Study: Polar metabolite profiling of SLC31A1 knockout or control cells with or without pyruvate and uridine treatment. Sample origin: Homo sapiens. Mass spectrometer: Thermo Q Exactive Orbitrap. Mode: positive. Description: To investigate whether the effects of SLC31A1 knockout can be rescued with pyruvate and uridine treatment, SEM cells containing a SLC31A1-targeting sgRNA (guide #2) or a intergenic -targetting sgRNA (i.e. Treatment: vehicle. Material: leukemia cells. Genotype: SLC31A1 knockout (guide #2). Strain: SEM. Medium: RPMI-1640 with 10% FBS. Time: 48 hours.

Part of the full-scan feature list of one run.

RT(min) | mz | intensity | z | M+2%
8.03 | 357.080 | 9.1e5 | 1 | -
8.03 | 248.076 | 5.7e5 | - | -
8.03 | 709.067 | 5.0e5 | - | -
8.03 | 215.055 | 4.8e5 | - | -
8.05 | 102.055 | 3.5e6 | - | -
8.05 | 212.095 | 2.4e6 | 1 | -
8.05 | 236.076 | 1.3e6 | 1 | 16
8.05 | 397.072 | 9.2e5 | 1 | -
8.05 | 84.044 | 6.8e5 | - | -
8.05 | 130.050 | 6.5e5 | - | -
8.08 | 250.092 | 6.4e6 | 1 | -
8.08 | 174.040 | 1.1e6 | 1 | -
8.08 | 173.056 | 6.2e5 | - | -
8.10 | 220.081 | 7.6e5 | - | -
8.10 | 171.113 | 6.1e5 | - | -
8.10 | 235.092 | 5.8e5 | - | -
8.13 | 294.082 | 1.7e6 | 1 | -
8.13 | 319.076 | 1.7e6 | 1 | -
8.13 | 276.071 | 9.3e5 | - | -
8.13 | 234.097 | 4.6e5 | - | -
8.13 | 259.092 | 4.6e5 | - | -
8.25 | 277.102 | 8.5e5 | 1 | -
8.25 | 302.097 | 7.1e5 | - | -
8.25 | 141.999 | 6.5e5 | - | -
8.25 | 291.068 | 5.0e5 | - | -
8.30 | 219.097 | 4.2e6 | 1 | -
8.30 | 231.097 | 1.4e6 | 1 | -
8.30 | 247.140 | 8.3e5 | 1 | -
8.30 | 201.087 | 7.0e5 | - | -
8.32 | 203.066 | 4.3e6 | 1 | -
8.37 | 415.083 | 6.0e5 | 1 | -
8.40 | 233.077 | 2.3e6 | 1 | -
8.42 | 132.076 | 8.7e5 | - | -
8.42 | 215.066 | 5.6e5 | - | -
8.45 | 125.076 | 3.7e6 | - | -
8.45 | 74.060 | 7.6e5 | - | -
8.47 | 192.087 | 3.1e6 | 1 | -
8.52 | 132.066 | 6.7e7 | 1 | 1
8.52 | 156.077 | 1.0e7 | 1 | 1
8.52 | 86.060 | 1.5e6 | - | -
8.52 | 114.055 | 4.9e5 | - | -
8.52 | 110.071 | 4.7e5 | - | -
8.55 | 165.088 | 1.6e7 | - | -
8.55 | 90.055 | 2.4e6 | - | -
8.55 | 118.079 | 1.6e6 | - | -
8.55 | 164.085 | 6.6e5 | - | -
8.57 | 441.161 | 1.8e7 | 1 | 3
8.57 | 104.107 | 6.9e6 | 1 | -
8.60 | 132.076 | 1.4e7 | 1 | 1
8.62 | 94.062 | 1.2e6 | - | -
8.62 | 666.129 | 8.1e5 | 1 | -
8.65 | 90.055 | 6.2e6 | 1 | -
8.67 | 258.110 | 6.7e7 | 1 | 1
8.67 | 148.060 | 1.3e6 | - | -
8.67 | 129.066 | 6.6e5 | - | -
8.67 | 184.073 | 5.1e5 | - | -
8.72 | 345.055 | 1.6e6 | 1 | -
8.72 | 430.107 | 7.7e5 | 1 | -
8.72 | 280.102 | 5.2e5 | 1 | -
8.75 | 249.108 | 6.6e6 | 1 | -
8.75 | 293.097 | 6.2e6 | 1 | 2
8.75 | 166.071 | 1.0e6 | - | -
8.75 | 278.086 | 9.4e5 | - | -
8.75 | 323.094 | 8.8e5 | - | -
8.75 | 357.080 | 6.6e5 | - | -
8.75 | 232.043 | 4.5e5 | - | -
8.77 | 126.022 | 2.0e7 | 1 | 5
8.77 | 251.036 | 9.2e5 | - | -
8.77 | 174.040 | 8.9e5 | - | -
8.77 | 322.076 | 8.5e5 | 1 | -
8.77 | 292.113 | 6.0e5 | - | -
8.80 | 167.048 | 1.0e6 | - | -
8.82 | 361.056 | 4.0e6 | - | -
8.85 | 333.085 | 2.4e7 | 1 | 4
8.85 | 266.087 | 3.9e6 | 1 | -
8.85 | 177.039 | 3.8e6 | 1 | -
8.85 | 110.027 | 1.9e6 | - | -
8.85 | 378.082 | 1.7e6 | 1 | -
8.85 | 383.038 | 1.7e6 | - | -
8.85 | 291.082 | 1.1e6 | - | -
8.85 | 194.066 | 1.0e6 | - | -
8.85 | 236.076 | 6.7e5 | - | -
8.85 | 129.018 | 5.6e5 | - | -
8.85 | 368.081 | 4.9e5 | - | -
8.85 | 377.086 | 4.5e5 | - | -
8.87 | 348.069 | 9.6e7 | 1 | 2
8.87 | 170.058 | 2.0e7 | 1 | -
8.87 | 136.061 | 5.3e6 | 1 | -
8.87 | 336.089 | 2.6e6 | - | -
8.87 | 265.103 | 1.7e6 | - | -
8.87 | 426.046 | 9.7e5 | 1 | -
8.87 | 97.028 | 7.7e5 | - | -
8.87 | 141.018 | 5.9e5 | - | -
8.87 | 382.041 | 4.7e5 | - | -
8.90 | 232.081 | 2.2e6 | 1 | 14
8.90 | 360.060 | 9.9e5 | - | -
8.90 | 532.088 | 5.7e5 | - | -
8.92 | 233.077 | 3.4e6 | 1 | -
8.92 | 209.077 | 1.6e6 | 1 | -
8.92 | 146.092 | 6.5e5 | - | -
8.94 | 276.071 | 9.2e5 | 1 | -
8.94 | 130.045 | 6.7e5 | - | -
8.94 | 362.059 | 5.7e5 | - | -
8.94 | 147.070 | 4.6e5 | - | -
8.99 | 130.050 | 1.1e8 | 1 | 1
8.99 | 147.076 | 8.2e7 | 1 | 1
8.99 | 171.076 | 6.7e6 | 1 | -
8.99 | 131.053 | 6.4e6 | 1 | 26
8.99 | 84.044 | 4.4e6 | - | -
8.99 | 101.071 | 1.2e6 | - | -
8.99 | 342.102 | 8.2e5 | - | -
8.99 | 148.073 | 5.7e5 | - | -
9.02 | 664.113 | 5.0e6 | 1 | -
9.04 | 347.071 | 6.6e6 | - | -
9.04 | 268.102 | 8.5e5 | 1 | -
9.07 | 133.061 | 4.1e7 | 1 | 1
9.07 | 263.087 | 4.7e6 | 1 | -
9.07 | 393.102 | 4.4e6 | 1 | 5
9.07 | 87.055 | 2.5e6 | - | -
9.07 | 116.034 | 1.3e6 | - | -
9.07 | 493.110 | 6.6e5 | 1 | -
9.07 | 245.076 | 5.5e5 | - | -
9.12 | 257.077 | 3.6e6 | 1 | -
9.12 | 239.066 | 8.4e5 | 1 | -
9.14 | 191.066 | 2.1e6 | 1 | -
9.14 | 329.060 | 1.5e6 | 1 | 6
9.14 | 415.083 | 6.4e5 | 1 | -
9.14 | 303.081 | 6.0e5 | 1 | 21
9.14 | 190.071 | 5.0e5 | - | -
9.14 | 301.052 | 4.3e5 | - | -
9.17 | 74.096 | 1.2e6 | - | -
9.17 | 188.055 | 7.9e5 | - | -
9.19 | 294.082 | 4.3e6 | 1 | -
9.19 | 210.061 | 8.5e5 | - | -
9.19 | 248.124 | 7.6e5 | 1 | -
9.19 | 433.093 | 6.8e5 | - | -
9.19 | 224.076 | 6.3e5 | - | -
9.19 | 290.098 | 4.5e5 | - | -
9.22 | 364.123 | 7.2e5 | 1 | -
9.27 | 104.071 | 4.6e6 | 1 | -
9.27 | 302.097 | 2.4e6 | 1 | 3
9.27 | 106.050 | 1.5e6 | - | -
9.27 | 162.076 | 1.5e6 | - | -
9.27 | 86.060 | 7.5e5 | - | -
9.27 | 87.044 | 6.9e5 | - | -
9.29 | 118.086 | 8.7e5 | - | -
9.29 | 180.087 | 4.9e5 | - | -
9.29 | 148.053 | 4.7e5 | - | -
9.29 | 508.109 | 4.6e5 | 1 | -
9.31 | 252.107 | 6.3e5 | 1 | -
9.34 | 148.054 | 7.2e5 | - | -
9.34 | 76.039 | 5.2e5 | - | -
9.34 | 558.163 | 4.5e5 | 1 | -
9.34 | 110.057 | 4.3e5 | - | -
9.36 | 74.096 | 1.1e6 | - | -
9.36 | 136.064 | 8.6e5 | - | -
9.36 | 130.046 | 4.6e5 | - | -
9.39 | 148.060 | 1.3e8 | 1 | 1
9.39 | 149.064 | 8.0e6 | 1 | 1
9.39 | 84.044 | 7.8e6 | 1 | -
9.39 | 102.055 | 6.2e6 | 1 | -
9.39 | 154.074 | 3.8e6 | - | -
9.39 | 104.071 | 1.9e6 | - | -
9.41 | 584.143 | 2.0e6 | 1 | 7
9.41 | 216.063 | 1.3e6 | - | -
9.41 | 459.071 | 8.9e5 | - | -
9.41 | 131.034 | 5.7e5 | - | -
9.44 | 124.999 | 6.6e5 | - | -
9.46 | 419.080 | 2.2e6 | 1 | -
9.46 | 185.070 | 6.4e5 | - | -
9.46 | 98.984 | 5.1e5 | - | -
9.49 | 454.118 | 8.1e5 | 1 | -
9.49 | 437.091 | 7.6e5 | 1 | -
9.49 | 184.138 | 5.0e5 | - | -
9.51 | 339.107 | 9.2e5 | 1 | -
9.54 | 184.073 | 4.4e8 | 1 | 1
9.54 | 367.137 | 1.4e7 | 1 | 2
9.54 | 206.055 | 1.8e6 | - | -
9.54 | 131.118 | 1.2e6 | - | -
9.54 | 98.984 | 9.3e5 | - | -
9.54 | 156.042 | 6.5e5 | - | -
9.54 | 86.096 | 4.9e5 | - | -
9.56 | 262.050 | 5.9e6 | 1 | -
9.56 | 125.000 | 3.4e6 | - | -
9.56 | 688.128 | 3.4e6 | 1 | 12
9.56 | 185.070 | 1.4e6 | - | -
9.59 | 184.080 | 2.0e6 | - | -
9.59 | 176.103 | 9.2e5 | - | -
9.59 | 159.076 | 9.0e5 | - | -
9.59 | 184.086 | 6.5e5 | - | -
9.59 | 398.080 | 5.9e5 | - | -
9.59 | 139.055 | 5.4e5 | - | -
9.59 | 691.132 | 4.6e5 | 1 | -
9.61 | 505.069 | 3.4e7 | 1 | 7
9.61 | 508.072 | 3.9e6 | 1 | 7
9.61 | 399.142 | 2.8e6 | 1 | 5
9.61 | 527.051 | 5.8e5 | 1 | -
9.64 | 477.080 | 3.8e6 | 1 | 4
9.64 | 84.044 | 1.9e6 | - | -
9.69 | 321.092 | 2.7e6 | 1 | -
9.69 | 184.084 | 1.5e6 | - | -
9.69 | 98.984 | 8.4e5 | - | -
9.69 | 171.149 | 8.2e5 | - | -
9.69 | 184.138 | 6.2e5 | - | -
9.69 | 184.005 | 5.8e5 | - | -
9.71 | 173.021 | 2.6e6 | 1 | -
9.76 | 320.060 | 1.1e6 | - | -
9.76 | 136.061 | 6.5e5 | - | -
9.78 | 250.092 | 4.1e6 | 1 | -
9.81 | 74.096 | 1.1e6 | 1 | -
9.81 | 611.097 | 5.9e5 | 1 | -
9.83 | 294.081 | 6.5e5 | 1 | -
9.86 | 428.035 | 2.8e7 | 1 | 2
9.86 | 230.066 | 8.3e6 | 1 | 1
9.86 | 855.057 | 1.1e6 | 1 | -
9.86 | 325.042 | 7.8e5 | 1 | -
9.86 | 210.061 | 6.8e5 | - | -
9.86 | 245.113 | 6.1e5 | 1 | -
9.86 | 491.032 | 5.9e5 | 1 | 15
9.88 | 166.071 | 7.2e7 | 1 | 1
9.88 | 320.108 | 2.0e6 | 1 | 5
9.88 | 136.062 | 1.9e6 | 1 | -
9.88 | 120.065 | 1.1e6 | - | -
9.88 | 450.017 | 7.7e5 | 1 | -
9.91 | 74.096 | 1.2e6 | - | -
9.91 | 296.063 | 1.1e6 | 1 | -
9.93 | 608.088 | 1.8e6 | 1 | 6
9.93 | 204.086 | 5.8e5 | 1 | -
9.98 | 293.097 | 4.8e6 | 1 | 2
10.01 | 260.076 | 4.8e5 | - | -
10.03 | 275.087 | 1.4e6 | - | -
10.03 | 360.112 | 1.1e6 | 1 | -
10.06 | 231.097 | 7.5e5 | 1 | -
10.08 | 337.087 | 1.1e6 | 1 | -
10.11 | 291.082 | 7.9e5 | 1 | -
10.36 | 324.058 | 4.6e5 | 1 | -
10.39 | 263.123 | 4.5e5 | 1 | -
10.41 | 335.073 | 5.1e5 | 1 | -
10.49 | 364.098 | 4.9e5 | - | -
10.56 | 342.102 | 9.9e5 | 1 | -
10.56 | 393.102 | 9.7e5 | 1 | -
10.59 | 340.086 | 2.0e6 | 1 | 3
10.59 | 249.060 | 4.6e5 | - | -
10.64 | 226.056 | 8.6e5 | - | -
10.66 | 231.011 | 6.8e5 | 1 | -
10.69 | 130.050 | 1.7e6 | - | -
10.69 | 231.097 | 1.1e6 | - | -
10.69 | 165.087 | 1.0e6 | - | -
10.69 | 278.086 | 9.6e5 | 1 | -
10.69 | 321.092 | 7.8e5 | 1 | -
10.69 | 139.123 | 6.6e5 | - | -
10.69 | 277.102 | 5.9e5 | - | -
10.69 | 247.092 | 5.5e5 | - | -
10.69 | 232.081 | 5.3e5 | - | -
10.69 | 296.097 | 4.4e5 | - | -
10.71 | 335.058 | 4.5e5 | - | -
10.74 | 365.081 | 8.2e6 | 1 | 3
10.74 | 210.061 | 3.0e6 | 1 | -
10.76 | 584.087 | 8.7e5 | 1 | 6
10.76 | 382.077 | 7.9e5 | 1 | -
10.84 | 405.008 | 3.1e6 | 1 | 3
10.84 | 422.035 | 2.8e6 | 1 | 3
10.84 | 426.989 | 4.4e5 | 1 | -
10.92 | 177.051 | 2.1e6 | 1 | -
10.92 | 364.064 | 1.9e6 | - | -
10.92 | 134.045 | 1.4e6 | 1 | -
10.92 | 291.130 | 9.7e5 | 1 | -
10.94 | 199.033 | 4.3e5 | - | -
11.02 | 362.118 | 1.2e6 | 1 | 4
11.02 | 470.113 | 5.9e5 | 1 | -
11.07 | 360.113 | 1.4e6 | 1 | -
11.07 | 365.068 | 8.5e5 | - | -
11.07 | 307.065 | 7.0e5 | 1 | -
11.10 | 305.097 | 1.3e6 | 1 | -
11.15 | 277.102 | 4.7e5 | 1 | -
11.20 | 404.024 | 1.8e6 | 1 | 3
11.35 | 364.098 | 1.9e6 | 1 | 4
11.35 | 347.071 | 1.8e6 | 1 | 6
11.43 | 184.108 | 2.1e6 | 1 | -
11.43 | 164.067 | 1.1e6 | 1 | 13
11.43 | 123.040 | 6.8e5 | 1 | 15
11.43 | 195.025 | 6.5e5 | 1 | 13
11.45 | 307.076 | 8.1e5 | 1 | -
11.48 | 366.065 | 6.7e5 | 1 | -
11.55 | 322.076 | 9.7e5 | 1 | -
11.71 | 201.040 | 7.3e5 | 1 | -
11.76 | 364.098 | 1.7e6 | 1 | -
11.76 | 164.103 | 9.0e5 | 1 | -
11.78 | 444.030 | 3.5e6 | 1 | 3
11.84 | 307.076 | 5.8e5 | 1 | -
11.89 | 363.066 | 4.8e5 | - | -
11.89 | 709.929 | 4.8e5 | - | -
11.94 | 361.039 | 8.9e5 | 1 | -
11.96 | 378.065 | 5.3e5 | 1 | -
12.12 | 400.087 | 6.7e5 | 1 | -
12.14 | 480.097 | 5.4e5 | 1 | -
12.17 | 306.092 | 1.5e6 | 1 | 2
12.19 | 328.074 | 4.4e5 | 1 | -
12.22 | 402.086 | 5.5e5 | 1 | -
12.50 | 133.097 | 5.2e5 | 1 | -
12.68 | 366.065 | 9.0e5 | 1 | 3
12.68 | 371.020 | 4.3e5 | 1 | -
12.91 | 101.071 | 2.5e6 | 1 | -
12.91 | 100.087 | 6.3e5 | - | -
13.32 | 360.032 | 5.2e5 | - | -
13.35 | 322.076 | 5.7e6 | 1 | 2
13.35 | 344.057 | 3.8e6 | 1 | 2
13.35 | 367.133 | 8.2e5 | 1 | -
13.35 | 304.065 | 5.2e5 | 1 | -
13.48 | 155.127 | 1.1e6 | - | -
13.48 | 137.103 | 4.7e5 | - | -
13.61 | 155.127 | 1.9e6 | - | -
13.61 | 137.103 | 9.0e5 | - | -
13.61 | 130.086 | 5.6e5 | 1 | -
14.10 | 175.119 | 3.8e7 | 1 | -
14.10 | 74.096 | 1.5e6 | - | -
14.10 | 139.123 | 6.5e5 | - | -
14.12 | 185.127 | 1.2e7 | - | -
14.12 | 176.116 | 5.2e5 | 1 | -
14.12 | 158.092 | 4.4e5 | 1 | -
14.17 | 184.124 | 5.2e5 | - | -
14.41 | 139.123 | 5.5e5 | - | -
15.05 | 171.149 | 7.0e5 | - | -
15.36 | 171.149 | 6.8e5 | - | -
15.36 | 139.123 | 4.8e5 | - | -
15.67 | 164.103 | 5.0e5 | - | -
15.99 | 171.149 | 6.5e5 | - | -
16.37 | 176.103 | 1.1e6 | 1 | 1
16.40 | 171.149 | 6.8e5 | - | -
16.43 | 128.954 | 5.1e5 | - | -
16.50 | 164.103 | 8.0e5 | - | -
16.61 | 164.103 | 1.0e6 | - | -
16.81 | 171.149 | 6.6e5 | - | -
16.87 | 164.103 | 1.2e6 | 1 | -
17.31 | 165.087 | 5.9e6 | - | -
17.64 | 128.953 | 9.0e7 | - | -
17.72 | 128.947 | 1.5e6 | - | -
17.72 | 130.957 | 1.4e6 | - | -
17.79 | 128.949 | 1.8e6 | - | -
17.79 | 234.908 | 6.4e5 | - | -
17.79 | 979.761 | 6.1e5 | - | -
17.79 | 209.972 | 4.9e5 | - | -
17.81 | 968.769 | 2.0e6 | - | -
17.81 | 236.922 | 1.4e6 | - | -
17.81 | 128.992 | 1.1e6 | - | -
17.81 | 342.885 | 8.8e5 | - | -
17.81 | 718.797 | 5.6e5 | - | -
17.81 | 553.815 | 5.1e5 | - | -
17.81 | 487.867 | 4.9e5 | - | -
17.81 | 128.944 | 4.7e5 | - | -
17.81 | 442.900 | 4.5e5 | - | -
17.84 | 208.938 | 7.5e6 | - | -
17.84 | 694.841 | 2.0e6 | 1 | 7
17.84 | 128.914 | 1.1e6 | - | -
17.84 | 758.812 | 6.0e5 | - | -
17.84 | 319.902 | 5.0e5 | - | -
17.84 | 571.848 | 4.3e5 | 1 | -
17.86 | 446.845 | 2.1e7 | 1 | -
17.86 | 530.828 | 4.4e6 | - | -
17.86 | 212.936 | 3.3e6 | - | -
17.86 | 782.768 | 1.7e6 | - | -
17.86 | 354.894 | 1.2e6 | - | -
17.86 | 804.752 | 1.2e6 | - | -
17.86 | 698.760 | 1.1e6 | - | -
17.86 | 769.804 | 9.6e5 | - | -
17.86 | 842.794 | 8.2e5 | - | -
17.86 | 742.752 | 7.2e5 | - | -
17.86 | 833.780 | 6.6e5 | - | -
17.86 | 917.762 | 5.3e5 | - | -
17.86 | 581.836 | 5.0e5 | - | -
17.89 | 128.953 | 3.2e8 | 1 | 1
17.89 | 340.880 | 5.2e7 | - | -
17.89 | 168.946 | 3.9e7 | 1 | 1
17.89 | 552.811 | 8.4e6 | - | -
17.89 | 508.846 | 5.1e6 | 1 | 5
17.89 | 654.826 | 4.6e6 | 1 | 5
17.89 | 632.843 | 4.4e6 | 1 | 6
17.89 | 614.806 | 3.7e6 | 1 | -
17.89 | 636.788 | 3.4e6 | 1 | 6
17.89 | 658.771 | 3.0e6 | 1 | 3
17.89 | 822.789 | 2.2e6 | 1 | -
17.89 | 358.891 | 1.7e6 | - | -
17.89 | 760.785 | 1.6e6 | 1 | -
17.89 | 358.917 | 1.3e6 | - | -
17.89 | 778.822 | 1.3e6 | 1 | -
17.89 | 990.753 | 1.3e6 | 1 | -
17.89 | 811.798 | 1.1e6 | - | -
17.89 | 853.786 | 9.4e5 | - | -
17.89 | 826.735 | 8.7e5 | - | -
17.89 | 895.780 | 7.5e5 | - | -
17.89 | 665.817 | 7.5e5 | - | -
17.89 | 875.767 | 5.1e5 | - | -
17.89 | 946.784 | 5.1e5 | - | -
17.89 | 541.820 | 5.0e5 | - | -
17.89 | 643.834 | 4.9e5 | - | -
17.89 | 932.699 | 4.8e5 | - | -
17.91 | 234.917 | 1.0e8 | - | -
17.91 | 274.910 | 8.8e7 | 1 | 2
17.91 | 380.873 | 3.1e7 | 1 | 3
17.91 | 318.899 | 1.5e7 | - | -
